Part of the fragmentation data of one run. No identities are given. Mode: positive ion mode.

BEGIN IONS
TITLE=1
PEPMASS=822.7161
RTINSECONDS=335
186.0760 229
197.0454 135
204.0837 320
215.0503 176
229.1522 217
256.0821 150
274.0919 999
275.0974 137
292.1027 352
383.2325 373
END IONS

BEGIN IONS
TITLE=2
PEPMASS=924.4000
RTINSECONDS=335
186.0757 245
204.0850 436
229.1518 265
245.1119 141
274.0899 999
275.0903 122
292.0999 476
366.1338 139
440.2448 159
922.0126 879
END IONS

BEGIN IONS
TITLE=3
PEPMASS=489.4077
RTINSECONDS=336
120.0793 40
123.1131 42
426.3402 87
427.1552 42
444.3490 999
445.3564 183
446.3490 57
489.4056 350
END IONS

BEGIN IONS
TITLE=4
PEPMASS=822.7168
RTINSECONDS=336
186.0758 168
204.0858 292
212.1016 100
229.1546 281
256.0829 112
274.0903 999
275.0955 178
292.1014 550
383.2302 217
384.2315 95
END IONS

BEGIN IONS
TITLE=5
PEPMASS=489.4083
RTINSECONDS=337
209.1092 43
426.3409 54
444.3497 999
445.3523 267
446.3516 59
489.4041 317
END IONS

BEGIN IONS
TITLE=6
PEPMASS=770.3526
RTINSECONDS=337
130.0517 95
213.0824 111
215.1379 157
229.1539 157
230.1124 999
230.1535 89
244.1256 147
329.0958 241
330.0982 95
442.1779 187
END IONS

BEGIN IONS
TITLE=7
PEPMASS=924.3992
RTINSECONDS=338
204.0849 359
229.1546 245
230.1122 166
231.1169 137
274.0921 999
275.0987 157
292.1016 323
440.2512 161
495.1917 165
922.0128 657
END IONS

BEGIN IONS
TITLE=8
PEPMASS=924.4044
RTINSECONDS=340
186.0738 278
204.0869 503
215.1378 159
229.1548 245
230.1098 148
245.1155 165
274.0923 999
292.1019 485
440.2547 257
922.0071 673
END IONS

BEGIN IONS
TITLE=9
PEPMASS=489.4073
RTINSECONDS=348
426.3406 66
444.3492 999
445.3509 299
446.3459 79
489.4068 309
END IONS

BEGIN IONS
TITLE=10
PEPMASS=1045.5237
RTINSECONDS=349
204.0845 219
229.1556 144
230.1111 256
245.1066 190
274.0908 999
292.1037 427
344.1789 494
583.3354 123
926.5105 124
927.4913 111
END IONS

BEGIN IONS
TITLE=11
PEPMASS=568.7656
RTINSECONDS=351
155.0784 165
186.1214 999
201.1220 341
214.1160 217
284.1223 778
312.1525 499
330.1675 163
369.2154 235
397.2094 411
496.2735 155
END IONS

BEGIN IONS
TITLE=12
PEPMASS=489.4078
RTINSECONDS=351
426.3405 65
444.3488 999
445.3518 250
446.3538 47
489.4077 388
END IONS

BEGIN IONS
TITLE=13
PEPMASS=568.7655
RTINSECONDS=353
127.0855 131
169.0922 137
186.1227 999
201.1220 460
256.1294 127
284.1217 691
312.1532 354
369.2114 224
397.2064 418
496.2745 140
END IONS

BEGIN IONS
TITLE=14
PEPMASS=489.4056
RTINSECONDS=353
426.3411 45
444.3492 999
445.3529 355
446.3526 60
489.4065 320
END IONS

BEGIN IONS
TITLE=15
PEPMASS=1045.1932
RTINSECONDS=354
204.0866 766
229.1515 277
230.1136 280
244.1292 363
245.1083 244
274.0907 999
275.0902 194
292.1042 523
344.1810 976
495.1798 212
END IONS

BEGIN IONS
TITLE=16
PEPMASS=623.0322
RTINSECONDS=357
393.9707 246
413.9772 150
415.9705 153
455.9867 190
475.9901 188
477.9888 340
540.0049 999
541.0067 131
558.0159 328
623.0308 943
END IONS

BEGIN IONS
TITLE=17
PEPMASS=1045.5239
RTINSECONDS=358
204.0847 321
229.1504 163
274.0916 999
275.0994 194
292.1020 566
344.1803 738
345.1819 241
495.1894 137
583.3186 335
926.5064 194
END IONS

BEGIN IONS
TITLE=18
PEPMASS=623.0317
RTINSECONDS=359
331.9527 171
393.9707 212
413.9739 141
415.9707 123
455.9866 243
475.9950 273
477.9879 392
540.0057 999
558.0162 362
623.0325 909
END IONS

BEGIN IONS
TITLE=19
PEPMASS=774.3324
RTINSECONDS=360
155.0817 177
167.0368 72
186.1229 87
229.1539 113
230.1159 73
244.1275 68
274.0910 189
320.1602 999
321.1640 230
322.1613 75
END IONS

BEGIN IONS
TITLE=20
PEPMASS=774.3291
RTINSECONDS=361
155.0809 153
186.1213 93
211.1423 60
223.1037 80
229.1489 101
230.1129 158
244.1282 82
274.0894 135
320.1584 999
321.1659 144
END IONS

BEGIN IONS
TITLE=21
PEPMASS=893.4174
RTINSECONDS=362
186.0791 111
197.0423 99
204.0847 377
229.1525 120
230.1122 520
274.0911 999
275.0961 134
292.1019 428
344.1786 104
594.3198 99
END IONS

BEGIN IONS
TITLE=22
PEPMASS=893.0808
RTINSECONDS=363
186.0759 126
204.0839 284
230.1120 482
256.0809 93
274.0914 999
275.0948 89
292.1001 412
344.1812 94
594.3228 120
838.4560 83
END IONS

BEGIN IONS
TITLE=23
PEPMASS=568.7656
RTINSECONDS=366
169.0962 160
186.1225 999
201.1227 314
214.1187 164
284.1231 533
285.1276 121
312.1551 266
369.2092 172
397.2074 432
496.2740 152
END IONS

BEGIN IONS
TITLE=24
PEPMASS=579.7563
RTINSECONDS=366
132.0991 134
141.1000 218
169.0978 280
186.1218 999
187.1258 291
201.1229 163
214.1181 172
229.1552 190
284.1223 299
397.2022 198
END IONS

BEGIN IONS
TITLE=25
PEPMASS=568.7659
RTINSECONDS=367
155.0812 168
169.0964 148
186.1217 999
201.1217 319
214.1167 213
284.1231 579
312.1550 265
369.2120 240
397.2067 364
496.2773 146
END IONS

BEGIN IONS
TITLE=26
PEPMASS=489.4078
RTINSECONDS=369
444.3488 999
445.3516 326
446.3509 91
489.4078 308
END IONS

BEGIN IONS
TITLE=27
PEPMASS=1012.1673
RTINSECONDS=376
186.0765 184
204.0852 563
215.1337 190
229.1522 361
230.1148 201
245.1120 999
274.0924 958
275.0948 178
292.0983 424
827.4370 277
END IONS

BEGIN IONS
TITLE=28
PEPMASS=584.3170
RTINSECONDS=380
164.0421 322
183.1479 999
184.1508 229
211.1438 601
229.1534 224
231.1242 743
232.1253 296
244.1288 180
259.1172 586
326.2066 187
END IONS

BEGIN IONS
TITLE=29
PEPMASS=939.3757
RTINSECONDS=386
229.1548 305
230.1143 215
244.1288 135
274.0894 130
282.1058 172
629.2389 999
630.2477 179
727.2144 999
728.2182 296
939.3857 285
END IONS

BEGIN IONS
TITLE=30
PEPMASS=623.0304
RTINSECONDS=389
393.9707 191
413.9742 180
415.9720 108
455.9884 168
475.9929 229
477.9887 367
540.0063 999
541.0056 143
558.0151 370
623.0311 956
END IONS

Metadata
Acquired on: maXis
Run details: run type: blank; method: C18 reversed phase, ESI positive, maXis Q-TOF
Title: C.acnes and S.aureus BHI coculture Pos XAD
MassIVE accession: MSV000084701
